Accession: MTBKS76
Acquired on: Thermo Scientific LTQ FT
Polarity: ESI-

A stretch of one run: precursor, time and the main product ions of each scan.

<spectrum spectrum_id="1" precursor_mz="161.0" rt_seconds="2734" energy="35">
<mz_values>89.3 101.2 113.0 115.9 117.0 125.0 126.0 131.0 142.9 161.0</mz_values>
<intensity_values>5 3 20 6 4 48 2 3 3 100</intensity_values>
</spectrum>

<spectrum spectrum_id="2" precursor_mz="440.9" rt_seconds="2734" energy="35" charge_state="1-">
<mz_values>161.0 162.9 218.9 220.0 221.0 286.9 289.0 372.8 373.8 396.9</mz_values>
<intensity_values>9 9 100 20 85 14 8 18 6 10</intensity_values>
</spectrum>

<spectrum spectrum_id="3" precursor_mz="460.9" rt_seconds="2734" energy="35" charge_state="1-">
<mz_values>160.9 218.9 304.1 402.8 403.8 413.9 414.8</mz_values>
<intensity_values>5 9 3 100 15 9 5</intensity_values>
</spectrum>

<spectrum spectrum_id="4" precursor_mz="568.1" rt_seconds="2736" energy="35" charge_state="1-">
<mz_values>206.9 218.9 304.1 347.8 498.8 499.7 500.8 521.9 522.8</mz_values>
<intensity_values>15 4 15 100 5 3 6 10 4</intensity_values>
</spectrum>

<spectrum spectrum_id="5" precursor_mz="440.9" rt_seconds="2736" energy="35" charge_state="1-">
<mz_values>160.9 162.9 218.9 219.9 221.0 286.9 288.9 372.8 394.8 396.8</mz_values>
<intensity_values>8 7 100 16 93 16 8 27 8 8</intensity_values>
</spectrum>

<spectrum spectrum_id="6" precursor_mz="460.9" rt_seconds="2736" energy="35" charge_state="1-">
<mz_values>160.9 219.0 392.9 402.8 403.8 413.8 415.9</mz_values>
<intensity_values>5 14 5 100 18 5 6</intensity_values>
</spectrum>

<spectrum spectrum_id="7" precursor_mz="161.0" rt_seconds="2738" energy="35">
<mz_values>89.0 90.5 100.8 113.0 115.0 124.9 125.9 131.0 134.1 161.0</mz_values>
<intensity_values>5 6 9 14 8 83 8 10 8 100</intensity_values>
</spectrum>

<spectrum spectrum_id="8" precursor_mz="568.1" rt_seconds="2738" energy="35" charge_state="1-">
<mz_values>207.0 304.0 347.8 349.1 521.1 521.9</mz_values>
<intensity_values>16 18 100 4 4 6</intensity_values>
</spectrum>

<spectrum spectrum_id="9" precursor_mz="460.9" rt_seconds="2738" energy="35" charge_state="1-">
<mz_values>160.9 206.9 218.8 392.8 402.8 403.8 413.8 414.8 415.8 416.7</mz_values>
<intensity_values>3 4 10 6 100 16 4 6 6 5</intensity_values>
</spectrum>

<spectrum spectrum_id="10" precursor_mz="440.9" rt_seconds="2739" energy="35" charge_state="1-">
<mz_values>160.9 163.0 219.0 219.9 220.8 286.9 288.9 372.8 394.9 396.7</mz_values>
<intensity_values>10 5 100 16 75 18 6 15 7 6</intensity_values>
</spectrum>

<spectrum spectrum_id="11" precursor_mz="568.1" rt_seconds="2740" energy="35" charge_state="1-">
<mz_values>207.0 218.8 304.0 347.8 432.5 499.0 500.9 521.1 522.0 522.9</mz_values>
<intensity_values>19 4 23 100 4 8 12 7 6 6</intensity_values>
</spectrum>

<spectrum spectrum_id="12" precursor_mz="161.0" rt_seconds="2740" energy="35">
<mz_values>88.9 91.0 96.6 113.0 116.9 120.9 124.9 130.7 142.9 161.1</mz_values>
<intensity_values>5 2 3 5 4 2 52 3 9 100</intensity_values>
</spectrum>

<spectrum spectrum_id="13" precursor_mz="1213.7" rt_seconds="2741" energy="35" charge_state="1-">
<mz_values>668.1 709.9 711.2 991.2 1007.4 1051.5 1166.3 1167.2 1176.2 1195.2</mz_values>
<intensity_values>69 59 91 68 58 83 100 78 70 80</intensity_values>
</spectrum>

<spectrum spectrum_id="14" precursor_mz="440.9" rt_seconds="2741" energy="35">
<mz_values>161.0 218.8 219.9 220.9 286.7 288.8 372.7 373.8 394.5 396.7</mz_values>
<intensity_values>10 100 17 87 14 9 19 6 6 6</intensity_values>
</spectrum>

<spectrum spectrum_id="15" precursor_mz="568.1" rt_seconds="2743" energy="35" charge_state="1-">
<mz_values>207.0 304.1 324.9 347.9 467.1 498.8 500.8 521.1 522.0</mz_values>
<intensity_values>21 12 4 100 5 6 13 8 3</intensity_values>
</spectrum>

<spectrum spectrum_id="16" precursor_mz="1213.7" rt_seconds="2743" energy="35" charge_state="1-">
<mz_values>989.2 1051.1 1052.7 1078.2 1108.5 1165.1 1166.3 1167.5 1168.3 1174.4</mz_values>
<intensity_values>40 78 31 41 38 81 100 48 26 25</intensity_values>
</spectrum>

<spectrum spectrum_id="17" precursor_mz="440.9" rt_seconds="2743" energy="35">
<mz_values>161.0 162.9 218.9 219.9 220.9 286.9 288.9 371.7 372.7 394.9</mz_values>
<intensity_values>11 8 100 12 89 16 9 7 21 6</intensity_values>
</spectrum>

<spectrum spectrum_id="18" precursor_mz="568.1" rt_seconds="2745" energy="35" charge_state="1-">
<mz_values>207.0 218.9 304.1 347.8 467.2 498.8 500.9 520.8 521.7 522.3</mz_values>
<intensity_values>14 4 13 100 6 5 9 7 5 3</intensity_values>
</spectrum>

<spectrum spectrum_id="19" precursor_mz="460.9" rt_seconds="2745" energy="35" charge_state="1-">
<mz_values>160.9 218.8 392.8 402.8 403.9 413.8 414.7 416.1</mz_values>
<intensity_values>6 10 5 100 16 6 5 5</intensity_values>
</spectrum>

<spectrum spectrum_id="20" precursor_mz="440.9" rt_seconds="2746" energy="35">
<mz_values>161.0 163.0 218.8 219.8 220.8 286.9 288.9 372.8 394.8 396.6</mz_values>
<intensity_values>9 8 100 17 80 16 8 21 8 8</intensity_values>
</spectrum>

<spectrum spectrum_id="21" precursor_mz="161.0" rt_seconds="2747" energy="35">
<mz_values>70.9 96.9 100.9 113.1 115.9 125.0 133.0 143.0 160.9</mz_values>
<intensity_values>1 2 1 4 3 38 2 4 100</intensity_values>
</spectrum>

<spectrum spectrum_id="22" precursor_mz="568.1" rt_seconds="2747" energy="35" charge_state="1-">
<mz_values>207.0 218.9 304.0 347.8 348.9 466.9 499.6 500.8 508.9 521.3</mz_values>
<intensity_values>18 4 16 100 4 11 5 8 4 9</intensity_values>
</spectrum>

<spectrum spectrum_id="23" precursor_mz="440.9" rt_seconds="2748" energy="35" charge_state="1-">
<mz_values>160.9 163.0 218.8 220.1 221.0 286.9 288.9 372.8 394.7 396.8</mz_values>
<intensity_values>12 6 100 22 80 12 8 20 9 6</intensity_values>
</spectrum>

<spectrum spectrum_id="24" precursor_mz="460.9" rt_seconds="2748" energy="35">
<mz_values>161.0 218.9 392.8 402.8 403.8 413.8 414.7 416.6</mz_values>
<intensity_values>3 9 4 100 13 6 4 5</intensity_values>
</spectrum>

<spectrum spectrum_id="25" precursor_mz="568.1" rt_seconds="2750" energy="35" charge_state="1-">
<mz_values>207.0 303.9 347.9 348.8 467.2 498.8 500.8 508.9 522.0 522.9</mz_values>
<intensity_values>28 20 100 6 17 6 9 4 7 6</intensity_values>
</spectrum>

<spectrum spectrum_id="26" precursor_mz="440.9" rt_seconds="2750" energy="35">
<mz_values>161.0 162.9 218.9 219.9 220.9 286.8 288.8 372.9 394.5 396.9</mz_values>
<intensity_values>14 6 100 22 76 17 7 15 9 6</intensity_values>
</spectrum>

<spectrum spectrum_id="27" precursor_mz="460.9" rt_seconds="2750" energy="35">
<mz_values>160.9 206.9 218.9 392.8 402.8 403.9 413.9 414.8 415.8 416.6</mz_values>
<intensity_values>6 3 11 6 100 17 5 9 4 4</intensity_values>
</spectrum>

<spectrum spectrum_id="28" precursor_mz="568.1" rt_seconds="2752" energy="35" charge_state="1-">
<mz_values>207.0 304.0 323.0 347.8 348.8 407.2 467.2 500.6 521.9 524.6</mz_values>
<intensity_values>16 18 4 100 4 3 25 11 3 3</intensity_values>
</spectrum>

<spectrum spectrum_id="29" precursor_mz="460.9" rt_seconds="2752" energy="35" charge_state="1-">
<mz_values>160.8 207.1 218.9 392.9 402.7 403.8 413.8 414.5 415.7 416.8</mz_values>
<intensity_values>4 4 10 6 100 17 5 4 9 3</intensity_values>
</spectrum>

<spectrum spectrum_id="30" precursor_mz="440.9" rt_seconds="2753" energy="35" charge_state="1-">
<mz_values>160.9 163.0 218.9 219.9 220.9 221.9 286.9 288.8 372.5 394.6</mz_values>
<intensity_values>11 10 100 19 78 7 21 7 28 8</intensity_values>
</spectrum>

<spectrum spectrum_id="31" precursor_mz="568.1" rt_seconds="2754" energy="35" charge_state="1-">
<mz_values>207.0 218.8 304.0 347.9 467.1 500.1 500.8 508.9 521.8 522.9</mz_values>
<intensity_values>16 4 12 100 22 4 8 4 5 7</intensity_values>
</spectrum>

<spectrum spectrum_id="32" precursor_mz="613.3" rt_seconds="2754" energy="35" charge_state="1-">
<mz_values>567.7 569.1 570.2</mz_values>
<intensity_values>5 100 8</intensity_values>
</spectrum>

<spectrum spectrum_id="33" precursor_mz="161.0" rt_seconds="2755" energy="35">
<mz_values>70.9 87.2 112.9 116.1 124.9 127.1 130.9 142.1 143.1 161.0</mz_values>
<intensity_values>7 3 13 5 60 5 5 3 6 100</intensity_values>
</spectrum>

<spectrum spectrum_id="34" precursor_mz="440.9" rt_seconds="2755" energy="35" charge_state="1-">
<mz_values>160.9 163.0 218.8 219.9 220.9 286.9 289.0 371.5 372.8 394.9</mz_values>
<intensity_values>17 7 100 18 90 21 11 9 30 12</intensity_values>
</spectrum>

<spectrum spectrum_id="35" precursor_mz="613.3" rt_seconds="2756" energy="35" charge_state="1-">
<mz_values>567.7 569.1 570.2</mz_values>
<intensity_values>3 100 11</intensity_values>
</spectrum>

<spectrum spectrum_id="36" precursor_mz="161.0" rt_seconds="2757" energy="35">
<mz_values>100.8 112.9 124.9 125.8 131.0 132.0 133.2 134.0 146.8 161.0</mz_values>
<intensity_values>2 5 42 4 3 2 4 5 2 100</intensity_values>
</spectrum>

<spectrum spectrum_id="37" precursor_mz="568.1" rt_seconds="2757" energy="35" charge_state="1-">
<mz_values>207.1 218.9 304.0 322.8 347.8 467.1 498.8 500.7 520.9 521.8</mz_values>
<intensity_values>16 5 20 4 100 25 3 13 3 6</intensity_values>
</spectrum>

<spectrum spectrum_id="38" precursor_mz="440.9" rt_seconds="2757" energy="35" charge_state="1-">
<mz_values>161.0 218.9 219.9 220.9 222.0 286.9 288.8 372.8 394.6 396.8</mz_values>
<intensity_values>7 100 18 81 7 10 7 26 9 10</intensity_values>
</spectrum>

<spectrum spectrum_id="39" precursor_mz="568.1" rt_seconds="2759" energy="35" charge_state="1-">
<mz_values>206.9 218.9 304.1 347.8 348.8 467.1 500.8 520.7 522.3 524.9</mz_values>
<intensity_values>17 6 18 100 3 13 10 9 7 4</intensity_values>
</spectrum>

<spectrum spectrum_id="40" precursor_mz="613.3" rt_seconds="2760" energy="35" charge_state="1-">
<mz_values>567.2 567.8 569.1 570.1</mz_values>
<intensity_values>4 5 100 12</intensity_values>
</spectrum>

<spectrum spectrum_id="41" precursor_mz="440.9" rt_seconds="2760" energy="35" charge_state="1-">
<mz_values>160.9 163.0 218.8 220.0 220.9 286.9 288.8 372.7 373.8 395.0</mz_values>
<intensity_values>16 11 100 20 86 19 9 27 7 8</intensity_values>
</spectrum>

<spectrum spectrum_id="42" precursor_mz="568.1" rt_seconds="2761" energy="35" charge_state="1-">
<mz_values>206.9 218.9 304.0 347.4 348.0 467.1 498.8 501.0 521.9 525.0</mz_values>
<intensity_values>18 7 19 25 100 13 8 12 8 21</intensity_values>
</spectrum>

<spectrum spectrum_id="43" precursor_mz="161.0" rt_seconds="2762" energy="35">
<mz_values>56.9 82.7 88.7 112.9 115.3 118.0 124.9 131.0 133.1 161.0</mz_values>
<intensity_values>2 4 3 2 3 5 50 5 3 100</intensity_values>
</spectrum>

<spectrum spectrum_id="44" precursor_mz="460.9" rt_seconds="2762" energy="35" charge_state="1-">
<mz_values>161.1 218.9 392.8 402.8 404.0 413.8 414.7 415.8</mz_values>
<intensity_values>6 11 7 100 16 7 5 7</intensity_values>
</spectrum>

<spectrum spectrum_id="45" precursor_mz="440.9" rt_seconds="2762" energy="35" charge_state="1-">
<mz_values>161.0 162.9 218.9 219.9 220.9 286.7 372.7 373.8 394.9 396.3</mz_values>
<intensity_values>9 7 100 13 95 15 22 8 7 11</intensity_values>
</spectrum>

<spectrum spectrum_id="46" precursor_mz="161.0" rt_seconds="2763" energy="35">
<mz_values>83.0 89.0 113.0 116.9 125.0 129.0 132.9 134.0 142.8 160.9</mz_values>
<intensity_values>7 3 7 3 74 10 4 7 5 100</intensity_values>
</spectrum>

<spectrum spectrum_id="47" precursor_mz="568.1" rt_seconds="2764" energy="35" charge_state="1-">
<mz_values>207.0 304.1 347.8 348.7 467.1 500.7 521.1 521.9 525.1 534.2</mz_values>
<intensity_values>18 15 100 4 7 9 4 4 33 6</intensity_values>
</spectrum>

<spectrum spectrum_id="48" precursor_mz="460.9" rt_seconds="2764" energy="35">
<mz_values>160.9 218.8 392.9 402.8 403.9 414.0 414.9 415.9 416.7</mz_values>
<intensity_values>4 9 6 100 19 9 5 3 5</intensity_values>
</spectrum>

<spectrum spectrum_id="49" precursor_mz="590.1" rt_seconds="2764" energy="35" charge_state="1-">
<mz_values>207.0 304.1 305.0 448.8 449.8 522.8 531.0 531.9 542.8 544.7</mz_values>
<intensity_values>54 79 20 73 22 100 17 69 12 11</intensity_values>
</spectrum>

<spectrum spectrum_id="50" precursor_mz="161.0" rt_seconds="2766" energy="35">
<mz_values>71.0 82.8 98.5 113.1 117.1 124.9 130.9 134.1 142.9 160.9</mz_values>
<intensity_values>6 2 3 14 2 64 2 3 7 100</intensity_values>
</spectrum>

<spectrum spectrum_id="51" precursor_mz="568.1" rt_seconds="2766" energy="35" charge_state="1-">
<mz_values>207.0 218.8 304.0 347.8 348.9 432.8 500.8 524.7 525.3 535.5</mz_values>
<intensity_values>22 4 15 100 5 4 8 14 16 4</intensity_values>
</spectrum>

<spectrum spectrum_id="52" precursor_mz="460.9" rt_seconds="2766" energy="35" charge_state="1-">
<mz_values>160.9 218.8 392.8 402.8 403.9 413.8 414.7 415.7</mz_values>
<intensity_values>5 9 5 100 14 4 7 4</intensity_values>
</spectrum>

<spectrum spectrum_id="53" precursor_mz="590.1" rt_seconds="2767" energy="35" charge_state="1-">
<mz_values>207.1 304.0 448.8 449.6 520.8 522.8 531.9 532.9 542.6 543.9</mz_values>
<intensity_values>50 63 100 15 19 100 55 17 19 14</intensity_values>
</spectrum>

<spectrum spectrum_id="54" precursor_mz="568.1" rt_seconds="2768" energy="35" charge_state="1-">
<mz_values>207.0 218.9 304.1 347.8 348.9 498.7 500.2 500.9 521.4 525.2</mz_values>
<intensity_values>15 5 14 100 5 5 7 10 12 34</intensity_values>
</spectrum>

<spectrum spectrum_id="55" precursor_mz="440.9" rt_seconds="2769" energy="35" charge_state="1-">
<mz_values>161.0 218.9 220.0 221.0 286.9 288.9 372.8 395.0 395.9 396.8</mz_values>
<intensity_values>13 100 17 88 13 8 17 6 6 10</intensity_values>
</spectrum>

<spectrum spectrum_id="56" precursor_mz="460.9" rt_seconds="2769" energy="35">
<mz_values>161.0 218.9 392.9 402.7 403.9 413.7 414.7</mz_values>
<intensity_values>6 11 4 100 14 5 4</intensity_values>
</spectrum>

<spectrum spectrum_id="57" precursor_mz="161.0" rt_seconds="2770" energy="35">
<mz_values>86.9 88.9 96.5 113.0 114.9 125.0 126.9 130.8 143.1 160.9</mz_values>
<intensity_values>3 3 6 6 6 71 4 15 3 100</intensity_values>
</spectrum>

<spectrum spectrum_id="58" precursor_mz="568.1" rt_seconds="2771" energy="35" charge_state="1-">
<mz_values>207.0 219.0 304.1 324.9 347.9 498.8 500.7 521.4 524.5 525.2</mz_values>
<intensity_values>23 6 23 4 100 5 10 15 4 70</intensity_values>
</spectrum>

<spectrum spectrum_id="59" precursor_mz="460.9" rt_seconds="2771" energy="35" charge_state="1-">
<mz_values>161.0 218.9 393.0 402.7 403.9 413.8 414.7 416.0 416.7</mz_values>
<intensity_values>5 9 3 100 13 3 5 5 4</intensity_values>
</spectrum>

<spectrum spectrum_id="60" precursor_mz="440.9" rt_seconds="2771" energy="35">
<mz_values>160.9 163.0 218.9 220.0 220.9 286.8 288.8 372.2 372.8 394.9</mz_values>
<intensity_values>13 10 94 23 100 15 13 9 14 7</intensity_values>
</spectrum>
